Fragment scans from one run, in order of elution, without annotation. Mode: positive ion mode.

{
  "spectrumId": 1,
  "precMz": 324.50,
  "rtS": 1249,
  "peak_mz": [111.1171, 131.0847, 133.0887, 147.0792, 151.0961, 199.1712, 253.2137, 304.3002, 317.1103, 319.2793],
  "h": [83, 46, 46, 65, 77, 70, 48, 100, 49, 71]
}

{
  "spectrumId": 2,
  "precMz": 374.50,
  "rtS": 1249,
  "peak_mz": [149.0212, 201.1465, 269.2253, 287.2363, 333.2793, 335.2930, 352.3197, 357.2751, 363.3095, 370.3318],
  "h": [74, 54, 41, 54, 55, 100, 88, 85, 52, 86]
}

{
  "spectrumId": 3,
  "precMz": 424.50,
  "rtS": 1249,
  "peak_mz": [129.0170, 185.0803, 357.2777, 375.2891, 401.2606, 403.3349, 413.3040, 415.2769, 417.2347, 419.3090],
  "h": [62, 65, 93, 83, 100, 58, 77, 100, 58, 76]
}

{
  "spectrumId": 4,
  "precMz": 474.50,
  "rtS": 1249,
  "peak_mz": [279.2313, 403.3575, 413.3364, 429.3344, 431.3505, 447.3456, 449.3610, 455.3486, 465.3575, 467.3702],
  "h": [66, 82, 59, 53, 100, 68, 76, 51, 68, 62]
}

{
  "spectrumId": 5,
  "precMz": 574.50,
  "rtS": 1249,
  "peak_mz": [550.6283, 551.3463, 551.6300, 555.3614, 557.3671, 558.3776, 559.3902, 559.4688, 561.4034, 571.3392],
  "h": [96, 49, 48, 48, 100, 44, 48, 47, 46, 72]
}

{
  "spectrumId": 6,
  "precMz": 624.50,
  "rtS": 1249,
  "peak_mz": [309.2797, 609.4579, 610.1825, 611.3142, 612.1757, 613.3286, 615.4445, 617.4513, 619.4840, 620.4729],
  "h": [100, 52, 63, 54, 43, 42, 63, 71, 80, 42]
}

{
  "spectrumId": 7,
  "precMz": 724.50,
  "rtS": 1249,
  "peak_mz": [184.0730, 309.2765, 703.5728, 704.5757, 711.4871, 712.5015, 714.5364, 715.5350, 716.4846, 720.4806],
  "h": [93, 14, 100, 48, 13, 12, 73, 39, 16, 12]
}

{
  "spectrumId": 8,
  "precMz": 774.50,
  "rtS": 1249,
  "peak_mz": [184.0732, 309.2796, 756.5509, 757.5585, 758.5558, 760.5118, 767.4952, 768.5044, 769.5167, 770.5011],
  "h": [100, 43, 93, 47, 33, 33, 79, 61, 33, 45]
}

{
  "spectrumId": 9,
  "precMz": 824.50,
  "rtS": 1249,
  "peak_mz": [309.2815, 804.5408, 805.0372, 805.5490, 806.5642, 807.5638, 811.5229, 812.5332, 818.5173, 819.5208],
  "h": [81, 94, 51, 72, 97, 64, 100, 41, 84, 49]
}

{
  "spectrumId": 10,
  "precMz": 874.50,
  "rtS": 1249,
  "peak_mz": [309.2780, 853.5599, 855.5479, 856.5599, 857.5524, 859.5317, 869.5069, 870.5641, 871.0728, 871.5793],
  "h": [65, 38, 78, 47, 36, 31, 59, 100, 83, 69]
}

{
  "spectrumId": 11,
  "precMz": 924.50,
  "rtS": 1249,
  "peak_mz": [627.5306, 901.5648, 902.5003, 906.5911, 913.5095, 914.0227, 914.5193, 914.6024, 915.0972, 915.5993],
  "h": [45, 41, 39, 39, 75, 54, 49, 64, 100, 52]
}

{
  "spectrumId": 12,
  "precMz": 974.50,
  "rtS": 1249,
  "peak_mz": [503.3071, 505.3279, 527.3136, 957.5370, 958.0346, 958.6138, 959.1042, 964.7081, 965.6905, 969.6671],
  "h": [42, 43, 61, 100, 49, 65, 62, 98, 78, 46]
}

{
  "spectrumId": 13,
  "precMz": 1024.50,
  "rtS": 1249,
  "peak_mz": [1001.5700, 1002.0732, 1002.5812, 1002.6542, 1003.1781, 1007.6605, 1011.6128, 1014.6443, 1017.5767, 1021.6458],
  "h": [100, 89, 49, 53, 44, 45, 66, 41, 41, 54]
}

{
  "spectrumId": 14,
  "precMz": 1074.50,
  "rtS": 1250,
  "peak_mz": [1054.7622, 1057.6637, 1059.6547, 1060.6760, 1063.6415, 1066.8202, 1067.6179, 1069.6227, 1070.5719, 1072.7250],
  "h": [37, 100, 69, 40, 44, 39, 36, 36, 35, 60]
}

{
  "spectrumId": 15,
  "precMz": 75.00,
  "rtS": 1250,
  "peak_mz": [53.0016, 53.0379, 58.0656, 59.0481, 60.0495, 61.0274, 67.0514, 69.0439, 70.0638, 72.0803],
  "h": [16, 6, 4, 100, 11, 11, 4, 16, 7, 4]
}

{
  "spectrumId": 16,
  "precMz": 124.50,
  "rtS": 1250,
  "peak_mz": [58.0661, 59.0504, 59.0727, 65.0386, 72.0821, 73.0662, 77.0386, 108.0817, 118.0858, 121.0291],
  "h": [49, 87, 24, 43, 25, 31, 22, 19, 100, 39]
}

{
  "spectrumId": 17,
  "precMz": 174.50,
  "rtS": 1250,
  "peak_mz": [73.0633, 77.0388, 79.0528, 91.0548, 135.0453, 149.0220, 158.1531, 163.0379, 163.1197, 170.0938],
  "h": [10, 13, 10, 12, 13, 37, 100, 11, 13, 13]
}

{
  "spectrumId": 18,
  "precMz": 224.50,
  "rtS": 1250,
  "peak_mz": [93.0683, 107.0845, 133.1024, 145.0999, 149.0230, 159.0641, 163.1507, 205.1591, 220.1803, 221.1911],
  "h": [28, 19, 20, 25, 100, 19, 23, 97, 27, 19]
}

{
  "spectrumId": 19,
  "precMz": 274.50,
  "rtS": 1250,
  "peak_mz": [57.0691, 81.0691, 95.0845, 121.0271, 149.0231, 150.0268, 205.0863, 254.2533, 256.3002, 270.2796],
  "h": [4, 3, 2, 4, 100, 11, 6, 3, 4, 4]
}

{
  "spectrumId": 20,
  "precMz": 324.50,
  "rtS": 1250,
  "peak_mz": [133.0979, 147.0794, 151.0982, 187.0755, 199.1697, 289.2708, 304.3046, 309.2164, 319.2841, 321.2295],
  "h": [77, 88, 68, 66, 70, 65, 100, 61, 88, 85]
}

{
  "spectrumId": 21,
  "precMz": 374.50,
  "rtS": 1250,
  "peak_mz": [149.0226, 201.1485, 287.2358, 333.2786, 335.2954, 347.2964, 352.3224, 353.3245, 357.2793, 370.3301],
  "h": [51, 57, 42, 34, 77, 37, 100, 31, 79, 75]
}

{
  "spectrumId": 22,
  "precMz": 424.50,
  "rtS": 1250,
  "peak_mz": [185.0813, 357.2775, 375.2874, 387.3203, 401.2722, 405.3355, 413.3063, 414.3138, 415.2813, 419.3146],
  "h": [65, 84, 70, 55, 62, 64, 100, 59, 79, 55]
}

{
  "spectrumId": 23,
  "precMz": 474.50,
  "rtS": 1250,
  "peak_mz": [279.2303, 403.3562, 413.3398, 429.3379, 431.3503, 447.3480, 449.3614, 455.3495, 465.3611, 467.3720],
  "h": [52, 71, 56, 47, 100, 52, 72, 52, 53, 54]
}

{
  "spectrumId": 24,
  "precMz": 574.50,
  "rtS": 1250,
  "peak_mz": [279.2321, 550.6281, 551.3348, 551.6359, 555.3597, 557.3674, 558.3774, 559.4703, 569.3046, 571.3395],
  "h": [42, 99, 54, 50, 55, 100, 42, 61, 42, 78]
}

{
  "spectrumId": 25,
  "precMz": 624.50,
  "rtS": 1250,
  "peak_mz": [309.2784, 605.4073, 609.4190, 610.1835, 611.3184, 615.4419, 616.4343, 617.4540, 619.4814, 620.4786],
  "h": [100, 69, 64, 72, 87, 80, 57, 52, 80, 70]
}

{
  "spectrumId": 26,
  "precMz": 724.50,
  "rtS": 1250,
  "peak_mz": [184.0755, 309.2838, 702.5374, 703.5750, 704.5760, 705.5754, 711.4921, 714.5379, 715.5357, 716.5102],
  "h": [99, 19, 18, 100, 52, 20, 21, 68, 38, 24]
}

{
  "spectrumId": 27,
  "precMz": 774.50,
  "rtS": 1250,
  "peak_mz": [184.0738, 309.2795, 756.5589, 757.5579, 758.5538, 760.5158, 761.0129, 767.4977, 768.5035, 769.5101],
  "h": [100, 54, 83, 42, 32, 56, 30, 81, 72, 38]
}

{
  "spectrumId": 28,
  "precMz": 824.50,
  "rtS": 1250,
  "peak_mz": [184.0746, 309.2796, 804.5373, 805.0356, 805.5374, 806.5752, 807.5703, 811.5214, 818.0322, 818.5170],
  "h": [42, 78, 100, 75, 56, 94, 64, 73, 37, 61]
}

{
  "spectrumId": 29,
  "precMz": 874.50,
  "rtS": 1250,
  "peak_mz": [309.2781, 855.5455, 856.5391, 857.5544, 859.5231, 869.4954, 869.9962, 870.5653, 871.0714, 871.5717],
  "h": [60, 74, 32, 30, 44, 41, 29, 100, 85, 45]
}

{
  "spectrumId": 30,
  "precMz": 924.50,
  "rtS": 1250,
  "peak_mz": [309.2755, 527.3076, 627.5278, 903.5494, 913.5167, 914.0122, 914.5993, 915.0938, 915.5987, 916.1015],
  "h": [58, 49, 87, 73, 94, 59, 90, 100, 75, 50]
}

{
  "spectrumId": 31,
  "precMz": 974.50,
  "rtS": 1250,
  "peak_mz": [505.3342, 527.3188, 529.3366, 957.5494, 958.0425, 958.6269, 959.6193, 964.7081, 965.7133, 969.0812],
  "h": [50, 44, 48, 83, 70, 100, 48, 71, 52, 51]
}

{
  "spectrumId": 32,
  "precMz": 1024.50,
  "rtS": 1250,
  "peak_mz": [541.2684, 1001.5850, 1002.0707, 1002.5740, 1002.6598, 1003.1439, 1003.5609, 1007.6666, 1009.6348, 1011.6848],
  "h": [55, 77, 100, 58, 51, 61, 55, 56, 59, 61]
}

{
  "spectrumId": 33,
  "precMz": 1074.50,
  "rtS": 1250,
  "peak_mz": [613.3406, 1053.5406, 1054.6995, 1057.6790, 1058.6520, 1059.6539, 1059.7224, 1061.5994, 1067.6543, 1070.6240],
  "h": [64, 51, 51, 100, 49, 63, 46, 43, 78, 56]
}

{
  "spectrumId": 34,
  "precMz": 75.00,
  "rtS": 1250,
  "peak_mz": [53.0026, 53.0397, 58.0292, 59.0496, 60.0473, 61.0282, 65.0395, 69.0456, 72.0444, 72.0825],
  "h": [16, 6, 9, 100, 10, 17, 5, 11, 7, 5]
}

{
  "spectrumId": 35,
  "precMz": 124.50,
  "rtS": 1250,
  "peak_mz": [58.0664, 59.0491, 65.0398, 72.0794, 77.0397, 107.0715, 108.0795, 118.0859, 119.0883, 121.0299],
  "h": [49, 81, 51, 48, 34, 29, 24, 100, 25, 42]
}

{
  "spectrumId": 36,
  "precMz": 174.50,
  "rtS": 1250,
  "peak_mz": [91.0546, 102.0912, 107.0524, 135.0463, 149.0206, 158.0986, 158.1542, 159.0800, 162.1140, 163.1197],
  "h": [19, 19, 16, 18, 48, 26, 100, 16, 17, 16]
}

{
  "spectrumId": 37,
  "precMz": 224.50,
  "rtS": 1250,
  "peak_mz": [93.0681, 149.0233, 159.0655, 163.1468, 177.1270, 205.1586, 207.1729, 217.1078, 219.1698, 220.1847],
  "h": [28, 94, 30, 21, 21, 100, 19, 20, 18, 38]
}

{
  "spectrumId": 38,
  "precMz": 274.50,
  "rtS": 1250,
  "peak_mz": [57.0692, 81.0690, 95.0854, 121.0279, 149.0233, 150.0259, 205.0864, 254.2464, 256.2991, 270.2820],
  "h": [3, 4, 3, 3, 100, 19, 6, 8, 8, 3]
}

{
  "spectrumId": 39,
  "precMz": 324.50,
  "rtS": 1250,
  "peak_mz": [111.1155, 133.0999, 147.0805, 151.0955, 187.0782, 199.1701, 304.2979, 317.1161, 317.2443, 319.2843],
  "h": [54, 42, 40, 40, 43, 48, 100, 52, 39, 77]
}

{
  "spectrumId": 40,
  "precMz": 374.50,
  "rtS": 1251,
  "peak_mz": [149.0226, 201.1502, 287.2362, 335.2940, 352.3217, 353.3183, 357.2804, 363.3088, 367.2439, 370.3268],
  "h": [49, 46, 34, 84, 100, 35, 56, 30, 27, 47]
}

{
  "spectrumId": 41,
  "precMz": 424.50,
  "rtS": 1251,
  "peak_mz": [185.0799, 357.2773, 375.2877, 377.3023, 387.3130, 401.2803, 405.3357, 413.3049, 415.2792, 419.3141],
  "h": [36, 48, 41, 28, 32, 41, 28, 100, 48, 28]
}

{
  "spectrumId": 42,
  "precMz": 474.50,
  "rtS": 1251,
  "peak_mz": [279.2301, 403.3557, 413.3339, 429.3346, 431.3516, 447.3462, 449.3600, 461.3224, 465.3584, 467.3707],
  "h": [58, 82, 60, 50, 100, 72, 70, 39, 62, 58]
}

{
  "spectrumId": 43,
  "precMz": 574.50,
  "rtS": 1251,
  "peak_mz": [550.6250, 551.3441, 551.6273, 555.3495, 557.3680, 558.3768, 559.4688, 561.3865, 561.4881, 571.3362],
  "h": [100, 46, 49, 50, 94, 43, 60, 46, 40, 82]
}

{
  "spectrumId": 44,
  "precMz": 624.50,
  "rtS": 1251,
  "peak_mz": [309.2789, 355.0710, 605.4122, 610.1873, 611.1865, 611.3160, 612.1766, 615.4318, 617.4589, 619.4808],
  "h": [100, 49, 45, 64, 45, 63, 40, 56, 52, 95]
}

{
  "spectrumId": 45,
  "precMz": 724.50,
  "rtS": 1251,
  "peak_mz": [184.0750, 309.2812, 702.5429, 703.5795, 704.5725, 705.5793, 711.4892, 714.5393, 715.5451, 716.5026],
  "h": [92, 23, 25, 100, 54, 18, 22, 59, 34, 30]
}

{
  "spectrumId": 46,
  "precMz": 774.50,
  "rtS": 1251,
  "peak_mz": [184.0737, 309.2790, 752.5028, 756.5548, 757.5510, 758.5432, 760.5125, 761.0142, 767.4999, 768.5069],
  "h": [95, 54, 48, 100, 51, 35, 69, 33, 89, 72]
}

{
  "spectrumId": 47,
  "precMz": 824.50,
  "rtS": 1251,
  "peak_mz": [184.0728, 309.2777, 804.5394, 805.0342, 805.5419, 806.5708, 807.5699, 811.5131, 812.5142, 818.5144],
  "h": [36, 76, 100, 52, 52, 88, 42, 58, 39, 78]
}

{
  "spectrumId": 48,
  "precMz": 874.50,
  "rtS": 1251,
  "peak_mz": [309.2782, 855.5455, 856.5519, 859.5339, 862.5591, 868.5497, 869.4916, 870.5735, 871.0703, 871.5675],
  "h": [55, 66, 33, 31, 35, 29, 41, 100, 79, 64]
}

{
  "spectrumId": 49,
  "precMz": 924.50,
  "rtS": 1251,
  "peak_mz": [309.2789, 627.5327, 901.5127, 913.5154, 914.0090, 914.5743, 915.1017, 915.5952, 922.0101, 922.6412],
  "h": [46, 39, 27, 69, 58, 96, 100, 61, 34, 33]
}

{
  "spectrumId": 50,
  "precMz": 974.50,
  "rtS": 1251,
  "peak_mz": [527.3204, 957.5428, 958.0514, 958.5690, 959.1212, 959.6556, 964.7106, 965.7191, 966.7176, 971.6331],
  "h": [33, 59, 54, 93, 50, 31, 100, 47, 50, 31]
}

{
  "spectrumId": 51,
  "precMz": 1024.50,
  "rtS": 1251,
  "peak_mz": [529.3410, 1001.5637, 1002.0648, 1002.5784, 1003.1329, 1003.6023, 1009.6132, 1010.7084, 1021.7053, 1022.5846],
  "h": [47, 100, 55, 70, 38, 58, 40, 51, 45, 39]
}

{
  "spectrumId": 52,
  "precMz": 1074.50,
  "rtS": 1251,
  "peak_mz": [1052.6938, 1057.6704, 1058.6539, 1059.6693, 1060.6731, 1067.6222, 1068.6049, 1068.7012, 1069.1501, 1069.5934],
  "h": [54, 100, 92, 67, 84, 82, 91, 52, 51, 75]
}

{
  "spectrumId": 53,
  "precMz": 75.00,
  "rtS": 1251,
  "peak_mz": [53.0024, 53.0391, 58.0291, 59.0495, 60.0463, 61.0293, 65.0396, 69.0449, 70.0658, 72.0802],
  "h": [17, 4, 7, 100, 7, 10, 3, 24, 4, 5]
}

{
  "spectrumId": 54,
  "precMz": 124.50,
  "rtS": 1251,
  "peak_mz": [58.0646, 59.0487, 65.0372, 72.0801, 73.0638, 77.0376, 91.0540, 108.0783, 118.0843, 121.0265],
  "h": [37, 100, 48, 34, 37, 35, 27, 27, 81, 37]
}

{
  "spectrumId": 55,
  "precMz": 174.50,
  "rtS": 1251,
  "peak_mz": [93.0667, 135.0432, 149.0234, 152.0596, 158.0956, 158.1542, 161.0986, 162.1149, 163.0407, 170.0954],
  "h": [11, 18, 43, 12, 19, 100, 11, 15, 14, 15]
}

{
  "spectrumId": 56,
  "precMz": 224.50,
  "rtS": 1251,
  "peak_mz": [93.0707, 107.0865, 135.1178, 149.0248, 159.0673, 163.1484, 205.1602, 206.1668, 217.1093, 220.1842],
  "h": [24, 18, 20, 100, 28, 21, 89, 18, 21, 36]
}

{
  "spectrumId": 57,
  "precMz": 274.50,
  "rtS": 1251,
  "peak_mz": [57.0693, 81.0691, 95.0843, 121.0296, 149.0232, 150.0258, 205.0856, 254.2457, 256.2970, 270.2803],
  "h": [3, 3, 3, 4, 100, 12, 6, 7, 5, 6]
}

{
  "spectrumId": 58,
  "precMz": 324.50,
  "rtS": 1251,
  "peak_mz": [133.0947, 147.0791, 151.0980, 199.1706, 253.2153, 297.2480, 303.2294, 304.3003, 312.3368, 319.2835],
  "h": [54, 54, 52, 61, 52, 37, 45, 100, 39, 79]
}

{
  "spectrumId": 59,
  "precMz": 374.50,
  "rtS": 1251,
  "peak_mz": [149.0248, 201.1510, 287.2414, 335.2976, 352.3234, 353.3283, 355.1494, 357.2831, 363.3141, 370.3377],
  "h": [47, 35, 22, 84, 100, 32, 19, 27, 28, 32]
}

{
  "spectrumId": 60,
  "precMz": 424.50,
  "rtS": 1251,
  "peak_mz": [185.0831, 357.2797, 375.2927, 387.3196, 401.2975, 405.3255, 413.3077, 414.3124, 415.2826, 419.3204],
  "h": [25, 29, 29, 22, 29, 26, 100, 36, 39, 19]
}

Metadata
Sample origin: Homo sapiens
Mass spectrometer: TripleTOF 5600+
Material: serum
Clinical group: NASH with hepatocellular carcinoma
Method: SWATH positive mode
Project: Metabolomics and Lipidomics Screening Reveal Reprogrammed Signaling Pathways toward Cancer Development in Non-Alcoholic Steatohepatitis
